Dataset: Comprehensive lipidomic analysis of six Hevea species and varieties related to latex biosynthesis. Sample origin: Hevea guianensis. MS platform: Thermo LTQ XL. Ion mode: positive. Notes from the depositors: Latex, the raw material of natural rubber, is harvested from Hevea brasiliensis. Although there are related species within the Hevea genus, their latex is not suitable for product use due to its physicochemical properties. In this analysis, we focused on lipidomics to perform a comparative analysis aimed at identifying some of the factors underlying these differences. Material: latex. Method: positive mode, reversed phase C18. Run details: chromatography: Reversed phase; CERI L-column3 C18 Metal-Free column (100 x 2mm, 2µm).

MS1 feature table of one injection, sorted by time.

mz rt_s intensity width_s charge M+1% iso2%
223.1 803 7.0e3 86 - - -
219.2 803 2.4e3 9 - - -
1050.7 803 2.4e3 5 - - -
532.3 804 3.1e3 29 - - -
487.3 804 3.1e3 23 - - -
751.6 809 6.7e3 16 - - -
883.3 814 3.1e3 17 - - -
823.6 815 6.5e3 8 1 50 -
331.2 816 2.5e3 8 - - -
638.4 817 3.1e3 17 - - -
281.1 818 4.0e3 14 - - -
393.3 819 5.6e3 8 - - -
950.6 825 6.0e3 12 1 68 -
784.5 825 4.5e3 13 - - -
519.2 825 3.4e3 31 - - -
883.3 828 3.0e3 10 - - -
1303.2 828 2.2e3 14 - - -
562.6 830 2.7e3 15 - - -
297.1 831 4.1e3 26 - - -
341.1 832 6.6e3 29 - - -
946.7 833 2.3e3 9 - - -
1146.6 838 2.6e3 78 - - -
902.7 839 2.6e3 9 - - -
313.3 840 2.2e3 7 - - -
219.2 840 3.8e3 38 - - -
745.3 840 3.3e3 74 - - -
698.2 843 5.2e3 93 - - -
415.1 843 4.1e3 30 - - -
638.4 845 5.3e3 16 - - -
1002.7 845 3.5e3 9 - - -
487.3 845 2.4e3 14 - - -
401.1 847 3.8e3 167 - - -
221.1 848 3.8e3 47 - - -
203.1 848 3.1e3 13 - - -
466.5 849 2.4e3 12 - - -
341.1 849 5.9e3 18 - - -
639.2 849 4.1e3 27 - - -
281.1 849 2.9e3 19 - - -
562.6 852 2.3e3 9 - - -
583.2 852 2.1e3 5 - - -
761.5 854 5.8e3 14 - - -
519.2 854 3.8e3 40 - - -
1146.6 854 2.5e3 23 - - -
814.7 854 2.6e3 9 - - -
231.2 854 1.8e3 5 - - -
341.1 855 5.9e3 16 - - -
219.2 855 2.5e3 47 - - -
204.1 857 3.2e3 18 - - -
738.2 857 2.6e3 21 - - -
497.2 859 4.2e3 162 - - -
356.1 859 1.9e3 22 - - -
204.1 863 4.1e3 19 - - -
656.4 867 5.3e3 14 - - -
445.1 872 4.2e3 116 - - -
883.3 872 3.8e3 23 - - -
209.1 873 3.3e3 22 - - -
872.7 875 2.2e3 12 - - -
487.3 875 2.0e3 23 - - -
1106.6 879 3.8e3 187 - - -
1146.6 879 3.2e3 215 - - -
221.1 880 3.6e3 50 - - -
341.1 880 7.0e3 50 - - -
519.2 880 2.9e3 64 - - -
209.1 880 2.6e3 10 - - -
612.5 882 5.3e3 9 - - -
554.4 883 4.0e3 12 - - -
299.1 885 6.2e3 237 - - -
340.3 885 4.1e3 7 - - -
489.1 885 2.0e3 47 - - -
388.4 888 5.4e3 10 - - -
677.4 892 4.9e3 15 - - -
223.1 896 6.2e3 29 - - -
441.3 896 3.7e3 32 - - -
1003.3 896 1.6e3 25 - - -
519.2 900 4.5e3 51 - - -
231.2 900 3.1e3 38 - - -
225.0 900 2.5e3 13 - - -
532.4 907 3.9e3 50 - - -
249.2 909 2.2e3 31 - - -
227.2 911 1.4e3 26 - - -
424.3 913 5.8e3 12 - - -
837.6 913 3.8e3 14 - - -
349.2 913 2.1e3 34 - - -
430.1 917 2.0e3 18 - - -
680.3 917 1.7e3 20 - - -
509.3 922 4.1e3 16 - - -
341.1 929 6.4e3 20 - - -
698.2 929 5.6e3 102 - - -
331.2 929 3.6e3 22 - - -
851.6 931 3.7e3 12 - - -
871.5 934 5.6e3 12 - - -
710.5 934 3.7e3 9 - - -
297.1 934 3.5e3 73 - - -
647.4 936 4.8e3 16 - - -
888.5 936 3.7e3 9 - - -
670.5 938 5.1e3 14 - - -
385.3 938 4.8e3 9 - - -
219.2 939 3.4e3 19 - - -
487.3 939 3.0e3 48 - - -
313.3 941 3.1e3 64 - - -
